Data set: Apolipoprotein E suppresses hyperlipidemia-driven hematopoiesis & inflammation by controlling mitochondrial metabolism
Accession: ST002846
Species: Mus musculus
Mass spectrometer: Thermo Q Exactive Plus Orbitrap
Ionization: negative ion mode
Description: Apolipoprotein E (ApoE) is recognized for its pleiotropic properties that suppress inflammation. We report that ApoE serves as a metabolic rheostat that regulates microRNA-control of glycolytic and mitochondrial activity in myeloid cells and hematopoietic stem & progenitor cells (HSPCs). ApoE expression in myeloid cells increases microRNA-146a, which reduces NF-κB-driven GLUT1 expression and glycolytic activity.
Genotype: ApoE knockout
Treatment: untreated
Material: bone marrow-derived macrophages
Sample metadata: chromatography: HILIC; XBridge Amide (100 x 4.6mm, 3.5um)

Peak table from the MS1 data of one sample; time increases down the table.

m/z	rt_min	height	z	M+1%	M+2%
202.1086	8.73	9.2e4	-	-	-
537.0073	8.73	9.2e4	-	-	-
272.9998	8.73	7.3e4	-	-	-
123.9822	8.73	6.2e4	-	-	-
185.9810	8.73	6.0e4	-	-	-
171.1392	8.73	5.1e4	-	-	-
125.0045	8.76	8.1e5	-	-	-
128.0402	8.76	5.8e5	-	-	-
334.0966	8.76	5.4e5	-	-	-
123.7224	8.76	4.6e5	-	-	-
275.0317	8.76	4.0e5	-	-	-
370.0735	8.76	3.6e5	-	-	-
290.0882	8.76	3.3e5	-	-	-
338.1095	8.76	2.6e5	-	-	-
124.2945	8.76	2.4e5	-	-	-
366.0457	8.76	2.4e5	-	-	-
128.0739	8.76	2.3e5	-	-	-
271.1036	8.76	2.3e5	-	-	-
224.0231	8.76	2.3e5	-	-	-
262.0422	8.76	2.1e5	-	-	-
128.0881	8.76	1.7e5	-	-	-
218.0065	8.76	1.4e5	-	-	-
164.0121	8.76	1.4e5	-	-	-
372.0706	8.76	1.2e5	-	-	-
295.0855	8.76	1.2e5	-	-	-
180.0337	8.76	1.2e5	-	-	-
487.1430	8.76	1.1e5	-	-	-
366.1344	8.76	1.1e5	-	-	-
105.0458	8.76	1.0e5	-	-	-
124.6530	8.76	1.0e5	-	-	-
169.0619	8.76	1.0e5	-	-	-
433.9751	8.76	9.3e4	-	-	-
128.3365	8.76	8.8e4	-	-	-
460.1432	8.76	8.3e4	-	-	-
303.2329	8.76	5.0e4	-	-	-
124.0450	8.79	6.6e5	-	-	-
124.0573	8.79	4.6e5	-	-	-
124.0218	8.79	3.3e5	-	-	-
129.0323	8.79	2.9e5	-	-	-
127.7364	8.79	1.5e5	-	-	-
196.9944	8.79	1.4e5	-	-	-
106.9808	8.79	1.1e5	-	-	-
411.9933	8.79	1.1e5	-	-	-
128.3342	8.79	1.0e5	-	-	-
115.0594	8.79	9.6e4	-	-	-
120.0203	8.79	9.2e4	-	-	-
95.0251	8.79	8.6e4	-	-	-
109.0407	8.79	5.8e4	-	-	-
379.9745	8.79	5.5e4	-	-	-
191.1078	8.79	5.4e4	-	-	-
210.0384	8.82	8.6e5	-	-	-
201.1133	8.82	7.1e5	1	11	-
124.0135	8.82	7.0e5	-	-	-
199.9372	8.82	5.9e5	-	-	-
388.9833	8.82	4.3e5	-	-	-
168.0666	8.82	4.0e5	-	-	-
303.9876	8.82	3.8e5	-	-	-
156.9366	8.82	3.7e5	-	-	-
295.0337	8.82	3.7e5	-	-	-
449.9487	8.82	3.5e5	-	-	-
123.9926	8.82	3.1e5	-	-	-
221.0308	8.82	2.8e5	-	-	-
124.0236	8.82	2.4e5	-	-	-
453.9767	8.82	1.9e5	-	-	-
251.9950	8.82	1.4e5	-	-	-
281.2487	8.82	1.3e5	-	-	-
209.0668	8.82	1.3e5	-	-	-
351.1122	8.82	1.2e5	-	-	-
308.0154	8.82	1.2e5	-	-	-
128.0188	8.82	1.2e5	-	-	-
250.0256	8.82	1.2e5	-	-	-
551.9525	8.82	1.1e5	-	-	-
451.9456	8.82	9.9e4	-	-	-
79.9555	8.82	6.5e4	-	-	-
574.9653	8.82	5.5e4	-	-	-
241.2174	8.82	4.6e4	-	-	-
241.0930	8.85	9.7e5	-	-	-
384.9553	8.85	8.4e5	-	-	-
215.0151	8.85	7.0e5	-	-	-
482.9320	8.85	6.5e5	-	-	-
323.9897	8.85	6.2e5	-	-	-
124.1511	8.85	5.2e5	-	-	-
157.1955	8.85	4.3e5	-	-	-
201.9680	8.85	4.3e5	-	-	-
123.8627	8.85	3.9e5	-	-	-
267.0905	8.85	3.8e5	-	-	-
123.9561	8.85	3.5e5	-	-	-
123.9713	8.85	3.0e5	-	-	-
124.0162	8.85	3.0e5	-	-	-
421.9670	8.85	2.9e5	-	-	-
486.9598	8.85	2.7e5	-	-	-
401.9651	8.85	2.4e5	-	-	-
547.9248	8.85	2.1e5	-	-	-
123.9969	8.85	2.1e5	-	-	-
484.9294	8.85	2.0e5	-	-	-
197.0488	8.85	1.8e5	-	-	-
203.9651	8.85	1.7e5	-	-	-
360.9109	8.85	1.6e5	-	-	-
156.9756	8.85	1.6e5	-	-	-
386.9521	8.85	1.5e5	-	-	-
295.9170	8.85	1.5e5	-	-	-
207.9689	8.85	1.3e5	-	-	-
584.9378	8.85	1.2e5	-	-	-
395.8916	8.85	1.2e5	-	-	-
582.9088	8.85	1.1e5	-	-	-
124.0369	8.85	9.7e4	-	-	-
395.1495	8.85	9.6e4	-	-	-
156.9488	8.85	8.6e4	-	-	-
157.0335	8.85	8.3e4	-	-	-
163.0763	8.85	7.8e4	-	-	-
159.9652	8.85	7.5e4	-	-	-
458.8881	8.85	7.2e4	-	-	-
97.0407	8.85	5.7e4	-	-	-
325.9874	8.85	5.1e4	-	-	-
515.9155	8.87	8.8e5	1	10	30
157.0437	8.87	5.4e5	-	-	-
580.9104	8.87	3.4e5	-	-	-
157.0638	8.87	2.9e5	-	-	-
613.8957	8.87	2.4e5	-	-	-
157.0147	8.87	2.2e5	-	-	-
212.0332	8.87	2.1e5	-	-	-
393.8944	8.87	2.1e5	-	-	-
615.8944	8.87	1.6e5	-	-	-
678.8904	8.87	1.5e5	-	-	-
136.9417	8.87	1.3e5	-	-	-
499.9415	8.87	1.2e5	-	-	-
160.9931	8.87	1.2e5	-	-	-
157.9104	8.87	1.1e5	-	-	-
422.1494	8.87	1.0e5	-	-	-
491.8710	8.87	8.9e4	-	-	-
297.1011	8.87	7.5e4	-	-	-
493.8678	8.87	7.2e4	-	-	-
147.9468	8.87	6.1e4	-	-	-
156.9824	8.90	5.2e5	-	-	-
156.9204	8.90	3.4e5	-	-	-
157.0129	8.90	2.6e5	-	-	-
157.0035	8.90	2.2e5	-	-	-
139.9758	8.90	9.0e4	-	-	-
157.1345	8.90	7.8e4	-	-	-
181.1379	8.90	4.7e4	-	-	-
157.0453	8.93	4.6e5	-	-	-
156.7850	8.93	2.9e5	-	-	-
157.3969	8.93	2.9e5	-	-	-
156.9798	8.93	2.2e5	-	-	-
143.9706	8.93	1.4e5	-	-	-
156.9708	8.93	1.3e5	-	-	-
711.8739	8.93	1.3e5	-	-	-
157.0089	8.93	9.1e4	-	-	-
228.0644	8.93	9.1e4	-	-	-
186.1137	8.93	4.4e4	-	-	-
548.8986	8.96	8.1e5	1	12	32
187.0015	8.96	5.0e5	-	-	-
434.9486	8.96	4.7e5	1	12	17
156.5851	8.96	3.8e5	-	-	-
253.0931	8.96	3.7e5	-	-	-
330.8982	8.96	2.7e5	-	-	-
157.4000	8.96	2.1e5	-	-	-
339.0702	8.96	2.1e5	-	-	-
426.8779	8.96	2.0e5	-	-	-
396.9806	8.96	1.2e5	-	-	-
356.9414	8.96	1.1e5	-	-	-
744.8571	8.96	1.0e5	-	-	-
242.0964	8.96	9.9e4	-	-	-
240.9523	8.96	9.3e4	-	-	-
454.9187	8.96	8.5e4	-	-	-
510.9344	8.96	7.7e4	-	-	-
126.0308	8.96	5.9e4	-	-	-
213.1497	8.96	5.3e4	-	-	-
494.9578	8.96	5.1e4	-	-	-
171.1391	8.96	4.8e4	-	-	-
158.9352	8.96	4.2e4	-	-	-
336.9712	8.99	9.7e5	1	11	16
328.9008	8.99	5.1e5	-	-	-
156.9996	8.99	4.9e5	-	-	-
157.0618	8.99	3.1e5	-	-	-
230.9234	8.99	3.0e5	-	-	-
646.8787	8.99	2.2e5	-	-	-
532.9252	8.99	1.8e5	-	-	-
412.9575	8.99	1.7e5	-	-	-
428.8751	8.99	1.5e5	-	-	-
232.9208	8.99	1.4e5	-	-	-
524.8542	8.99	1.3e5	-	-	-
342.9996	8.99	1.2e5	-	-	-
648.8771	8.99	1.1e5	-	-	-
119.0303	8.99	9.0e4	-	-	-
148.0616	8.99	8.9e4	-	-	-
526.8527	8.99	8.8e4	-	-	-
304.0516	8.99	8.7e4	-	-	-
120.0567	8.99	5.9e4	-	-	-
410.9039	8.99	5.2e4	-	-	-
435.0318	9.01	7.2e5	1	15	16
263.0972	9.01	5.3e5	1	16	-
180.0877	9.01	4.1e5	-	-	-
314.9802	9.01	3.4e5	-	-	-
217.0115	9.01	3.2e5	-	-	-
277.0333	9.01	2.4e5	-	-	-
305.0438	9.01	1.8e5	-	-	-
533.0084	9.01	1.8e5	-	-	-
301.1405	9.01	1.4e5	-	-	-
375.0105	9.01	1.1e5	-	-	-
114.9364	9.01	9.6e4	-	-	-
144.9735	9.01	8.8e4	-	-	-
168.9912	9.01	5.7e4	-	-	-
202.9964	9.01	5.7e4	-	-	-
116.9345	9.01	5.1e4	-	-	-
241.1196	9.01	5.0e4	-	-	-
89.1121	9.01	5.0e4	-	-	-
88.0124	9.01	4.9e4	-	-	-
236.9713	9.01	4.3e4	-	-	-
91.0303	9.04	2.0e5	-	-	-
89.0276	9.04	1.1e5	-	-	-
87.0454	9.04	7.1e4	-	-	-
189.0768	9.04	4.4e4	-	-	-
171.0665	9.07	3.4e5	-	-	-
68.0142	9.07	1.4e5	-	-	-
416.0226	9.07	1.2e5	-	-	-
313.0100	9.07	1.1e5	-	-	-
130.9572	9.07	1.0e5	-	-	-
83.0142	9.07	8.5e4	-	-	-
215.0925	9.07	8.2e4	-	-	-
410.9877	9.07	7.1e4	-	-	-
312.9269	9.07	6.5e4	-	-	-
124.9993	9.07	6.0e4	-	-	-
118.0412	9.07	4.4e4	-	-	-
186.0772	9.07	4.3e4	-	-	-
178.5619	9.07	4.2e4	-	-	-
105.0193	9.10	9.7e5	-	-	-
299.0985	9.10	7.3e5	-	-	-
304.0710	9.10	6.3e5	-	-	-
308.0989	9.10	4.9e5	-	-	-
173.0820	9.10	4.6e5	-	-	-
290.0882	9.10	4.2e5	-	-	-
83.0254	9.10	4.2e5	-	-	-
285.0828	9.10	4.0e5	-	-	-
187.0613	9.10	3.7e5	-	-	-
359.1199	9.10	2.9e5	-	-	-
225.0617	9.10	2.9e5	-	-	-
123.9021	9.10	2.6e5	-	-	-
179.0482	9.10	2.6e5	-	-	-
125.0245	9.10	2.6e5	-	-	-
255.0723	9.10	2.3e5	-	-	-
242.0518	9.10	2.0e5	-	-	-
179.0497	9.10	1.8e5	-	-	-
222.0620	9.10	1.3e5	-	-	-
125.9004	9.10	1.3e5	-	-	-
132.0305	9.10	1.3e5	-	-	-
160.9114	9.10	1.1e5	-	-	-
178.9915	9.10	8.8e4	-	-	-
296.1350	9.10	7.9e4	-	-	-
243.1235	9.10	7.8e4	-	-	-
99.0451	9.10	6.6e4	-	-	-
89.0025	9.10	6.1e4	-	-	-
132.9547	9.10	5.9e4	-	-	-
178.9693	9.10	5.5e4	-	-	-
136.8630	9.10	5.3e4	-	-	-
128.0102	9.10	4.7e4	-	-	-
85.0299	9.13	5.7e5	-	-	-
419.0579	9.13	2.2e5	-	-	-
181.0290	9.13	1.8e5	-	-	-
95.0139	9.13	1.7e5	-	-	-
102.0560	9.13	1.6e5	-	-	-
281.0699	9.13	1.5e5	-	-	-
173.0043	9.13	1.5e5	-	-	-
135.9712	9.13	1.3e5	-	-	-
119.0395	9.13	1.0e5	-	-	-
107.0349	9.13	9.9e4	-	-	-
214.9493	9.13	9.4e4	-	-	-
205.0527	9.13	8.9e4	-	-	-
263.0591	9.13	8.2e4	-	-	-
199.1705	9.13	5.7e4	-	-	-
279.0042	9.13	5.7e4	-	-	-
119.0703	9.13	5.0e4	-	-	-
221.0668	9.16	3.7e5	-	-	-
179.0644	9.16	2.5e5	-	-	-
283.0286	9.16	2.3e5	-	-	-
296.9527	9.16	1.6e5	-	-	-
255.2330	9.18	7.5e5	-	-	-
261.0591	9.18	7.5e5	-	-	-
299.0064	9.18	4.3e5	-	-	-
201.0380	9.18	3.4e5	-	-	-
365.0322	9.18	2.3e5	-	-	-
206.0104	9.18	2.2e5	-	-	-
210.0386	9.18	1.9e5	-	-	-
94.9251	9.18	1.2e5	-	-	-
240.9922	9.18	8.7e4	-	-	-
62.0214	9.18	7.8e4	-	-	-
381.0094	9.21	3.0e5	-	-	-
463.0123	9.21	2.4e5	-	-	-
143.9917	9.21	2.0e5	-	-	-
238.0932	9.21	1.3e5	-	-	-
200.9728	9.24	7.0e5	-	-	-
198.0750	9.24	3.4e5	-	-	-
153.0172	9.24	2.2e5	-	-	-
92.9280	9.24	2.1e5	-	-	-
447.0347	9.24	1.9e5	-	-	-
135.0201	9.24	1.9e5	-	-	-
284.2678	9.24	1.3e5	-	-	-
135.0302	9.26	1.0e6	-	-	-
141.0068	9.26	8.7e5	-	-	-
690.9984	9.26	7.2e5	-	-	-
209.0795	9.26	3.3e5	-	-	-
253.0308	9.26	3.1e5	-	-	-
291.0829	9.26	2.5e5	-	-	-
82.0034	9.29	4.5e5	-	-	-
140.9905	9.29	2.9e5	-	-	-
545.0150	9.29	1.8e5	-	-	-
223.7127	9.29	1.7e5	-	-	-
335.0340	9.32	2.7e5	-	-	-
387.8195	9.32	2.2e5	-	-	-
232.9789	9.32	2.0e5	-	-	-
511.0174	9.32	1.4e5	-	-	-
209.0043	9.35	8.7e5	-	-	-
212.0904	9.35	3.3e5	-	-	-
744.5190	9.35	2.8e5	-	-	-
446.9821	9.37	7.0e5	1	26	-
140.8446	9.37	5.9e5	-	-	-
537.0162	9.37	4.9e5	-	-	-
141.8014	9.37	3.2e5	-	-	-
445.9885	9.37	2.9e5	-	-	-
306.1286	9.37	2.4e5	-	-	-
691.1907	9.37	2.1e5	-	-	-
387.2288	9.40	3.0e5	-	-	-
223.7094	9.40	2.6e5	-	-	-
417.0370	9.40	1.8e5	-	-	-
386.2310	9.40	1.4e5	-	-	-
141.3660	9.43	8.1e5	-	-	-
674.5434	9.43	6.1e5	-	-	-
387.0601	9.43	4.3e5	-	-	-
223.3668	9.43	2.9e5	-	-	-
773.0030	9.43	2.6e5	-	-	-
718.0503	9.43	2.5e5	-	-	-
304.4663	9.43	2.2e5	-	-	-
388.6028	9.43	1.8e5	-	-	-
209.9995	9.43	1.8e5	-	-	-
455.0141	9.45	8.4e5	-	-	-
469.0575	9.45	4.9e5	-	-	-
305.1655	9.45	4.6e5	-	-	-
143.0235	9.45	3.2e5	-	-	-
386.7506	9.45	2.5e5	-	-	-
469.3021	9.45	2.0e5	-	-	-
137.7604	9.45	1.4e5	-	-	-
797.5489	9.48	1.1e6	-	-	-
141.0342	9.48	8.7e5	-	-	-
70.3390	9.48	8.1e5	-	-	-
141.1387	9.48	5.1e5	-	-	-
79.4507	9.48	3.9e5	-	-	-
619.0228	9.48	3.4e5	-	-	-
387.2350	9.48	3.3e5	-	-	-
61.3397	9.48	3.1e5	-	-	-
304.9631	9.48	2.8e5	-	-	-
222.9825	9.48	2.7e5	-	-	-
386.9390	9.48	2.5e5	-	-	-
701.0276	9.48	2.4e5	-	-	-
70.4507	9.48	2.1e5	-	-	-
61.3389	9.48	2.1e5	-	-	-
70.4515	9.48	2.1e5	-	-	-
85.5953	9.48	1.4e5	-	-	-
838.5521	9.51	9.6e5	-	-	-
141.0313	9.51	5.5e5	-	-	-
304.9997	9.51	4.3e5	-	-	-
140.9802	9.51	3.9e5	-	-	-
135.0200	9.54	2.0e5	-	-	-
468.9949	9.56	8.1e5	-	-	-
79.4521	9.56	6.7e5	-	-	-
304.8824	9.56	4.5e5	3	77	-
304.9946	9.56	3.5e5	-	-	-
386.8245	9.56	3.3e5	-	-	-
632.9842	9.56	3.0e5	-	-	-
223.0021	9.56	2.5e5	-	-	-
692.9969	9.56	2.2e5	-	-	-
97.0264	9.56	2.1e5	-	-	-
387.0743	9.56	1.8e5	-	-	-
468.7589	9.56	1.7e5	-	-	-
292.0025	9.56	1.3e5	-	-	-
715.5442	9.59	7.7e5	-	-	-
550.9872	9.59	5.1e5	-	-	-
826.0222	9.59	4.6e5	-	-	-
245.0432	9.59	4.5e5	-	-	-
211.0825	9.59	2.8e5	-	-	-
387.3052	9.59	2.6e5	-	-	-
469.4022	9.59	1.5e5	-	-	-
79.5632	9.59	1.0e5	-	-	-
468.9855	9.62	2.5e5	-	-	-
662.0160	9.62	2.4e5	-	-	-
386.7462	9.62	2.0e5	-	-	-
88.5625	9.62	1.9e5	-	-	-
387.1117	9.62	1.7e5	-	-	-
87.0090	9.62	1.6e5	-	-	-
386.2312	9.64	1.7e5	-	-	-
232.9788	9.64	1.7e5	-	-	-
173.0821	9.67	6.3e5	-	-	-
764.0333	9.67	2.4e5	2	89	-
143.0235	9.70	3.9e5	-	-	-
306.1238	9.70	2.2e5	-	-	-
108.0125	9.73	7.5e5	-	-	-
222.9003	9.73	3.0e5	-	-	-
304.8316	9.73	2.9e5	-	-	-
723.0310	9.73	1.5e5	-	-	-
141.0371	9.75	9.8e5	-	-	-
354.0221	9.75	5.6e5	-	-	-
